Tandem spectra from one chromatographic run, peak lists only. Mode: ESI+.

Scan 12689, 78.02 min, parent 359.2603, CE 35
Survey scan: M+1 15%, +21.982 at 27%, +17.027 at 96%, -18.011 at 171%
189.2286 1
247.2665 2
251.2828 15
253.2321 3
265.3044 7
310.1421 1
315.1067 1
316.0522 3
323.2932 4
328.0623 1
330.9397 1
331.8660 1
341.2274 100
342.0713 2

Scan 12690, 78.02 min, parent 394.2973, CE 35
115.1296 2
142.9276 3
183.1188 21
239.1245 12
250.1416 6
253.0909 5
267.3276 13
294.3046 6
297.1351 4
310.9858 17
322.2003 4
323.2549 25
323.9397 2
341.2013 23
342.6750 2
344.7086 3
350.9106 3
353.1213 18
359.1825 8
363.1473 14
367.3012 16
371.9247 9
376.1796 64
377.2132 100

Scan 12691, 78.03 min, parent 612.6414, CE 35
175.1248 2
209.1922 2
255.2546 3
269.0479 6
272.9278 1
278.9549 1
297.2945 1
298.9209 3
309.3341 2
310.1674 4
313.1575 3
315.0624 3
349.1835 1
349.9418 4
354.3026 3
396.7785 3
445.0359 3
468.8046 1
489.0576 3
489.8978 2
491.1600 5
516.1157 2
550.5616 9
551.1695 5
553.0801 3
558.9319 4
576.1522 2
577.3466 7
579.8707 5
594.6888 21
595.3619 100
603.8253 1

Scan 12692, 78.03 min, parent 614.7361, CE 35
181.0303 8
325.3104 4
353.2214 8
357.4108 5
398.1434 48
404.9874 4
416.1121 4
426.2197 8
440.2385 11
442.2711 9
459.2541 3
483.3613 4
518.4061 9
537.0978 8
547.2778 10
561.0910 13
565.1072 6
572.9042 6
579.1972 12
596.1365 22
597.3774 100
606.0468 10
609.3190 21

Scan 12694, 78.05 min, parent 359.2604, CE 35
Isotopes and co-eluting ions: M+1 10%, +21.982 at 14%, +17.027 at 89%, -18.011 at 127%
122.8955 2
186.9810 1
233.1070 1
238.9532 2
247.2925 3
251.1945 20
265.2674 5
295.3510 1
317.9579 3
323.2571 5
341.2487 100
342.0476 2
343.3828 2

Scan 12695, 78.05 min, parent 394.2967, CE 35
150.9695 5
156.9206 2
168.0473 2
171.1270 7
172.8561 4
188.9793 5
194.0230 8
197.1367 3
214.9796 8
243.0633 4
249.2308 19
250.1883 7
264.1083 6
268.1393 4
279.2540 17
284.3481 3
296.8717 3
305.6851 7
327.3206 4
333.9925 8
334.7142 13
341.2315 24
343.1658 23
345.0837 20
353.1402 19
358.8992 8
367.2675 10
376.2289 25
377.2737 100

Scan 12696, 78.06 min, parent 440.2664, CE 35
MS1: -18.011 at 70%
139.1393 14
143.1279 7
153.1936 12
175.1657 8
205.0126 8
213.1690 32
229.9963 8
243.1558 20
258.0246 19
259.2336 5
263.8248 6
282.2658 12
295.0688 14
299.1990 32
342.1293 7
345.9742 10
352.2727 37
353.0687 11
360.1985 12
366.0754 22
369.7733 8
378.0489 14
382.3456 4
387.2331 26
392.9621 6
393.7630 19
394.9344 9
396.3434 4
397.4220 6
398.9965 28
404.9751 6
408.8536 49
414.9711 7
421.3626 86
422.1842 100
423.2028 63

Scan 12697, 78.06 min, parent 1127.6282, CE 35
1083.8136 36
1108.6465 42
1126.0734 100

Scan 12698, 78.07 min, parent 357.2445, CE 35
182.8282 1
223.2332 1
245.1718 5
260.7713 2
267.1777 2
267.9035 2
285.7740 1
296.9980 2
311.2781 3
313.7608 3
315.8169 9
318.6701 1
321.2256 3
329.2484 2
339.2169 100

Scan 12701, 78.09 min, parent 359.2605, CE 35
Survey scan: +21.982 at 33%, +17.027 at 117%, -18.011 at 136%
123.0859 4
125.1695 3
127.1113 3
134.9369 4
150.9301 4
159.0627 3
165.1240 8
169.0508 2
187.2135 3
191.0541 3
197.0652 3
207.2494 4
211.2661 9
225.1924 3
227.2049 4
235.1574 4
241.0263 2
251.2936 3
252.3002 12
257.2041 12
275.3087 13
283.0479 2
286.0832 6
289.2661 7
293.2949 6
295.1521 6
297.1473 3
307.1703 7
311.0987 9
324.8494 16
329.0717 8
341.1887 4
342.2774 100
343.1486 22
350.9562 5
351.9776 3

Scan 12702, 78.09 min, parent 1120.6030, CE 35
371.8627 100
879.1823 24
890.2461 82
1017.1194 80

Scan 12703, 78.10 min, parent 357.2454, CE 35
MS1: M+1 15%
119.0197 1
133.0254 1
135.1086 1
171.0384 3
186.8571 2
195.0081 2
211.0662 1
212.2543 1
215.0432 2
245.2759 5
259.2490 2
263.1792 5
266.9515 2
268.0273 1
283.3277 1
285.1739 1
293.2133 1
307.9620 2
311.2753 3
315.2221 5
316.0061 10
321.1804 5
326.1211 2
333.7496 2
338.7362 21
339.3926 100

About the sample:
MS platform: LTQ-FT (Thermo Fisher Scientific)
Sample: a blank or control run
Data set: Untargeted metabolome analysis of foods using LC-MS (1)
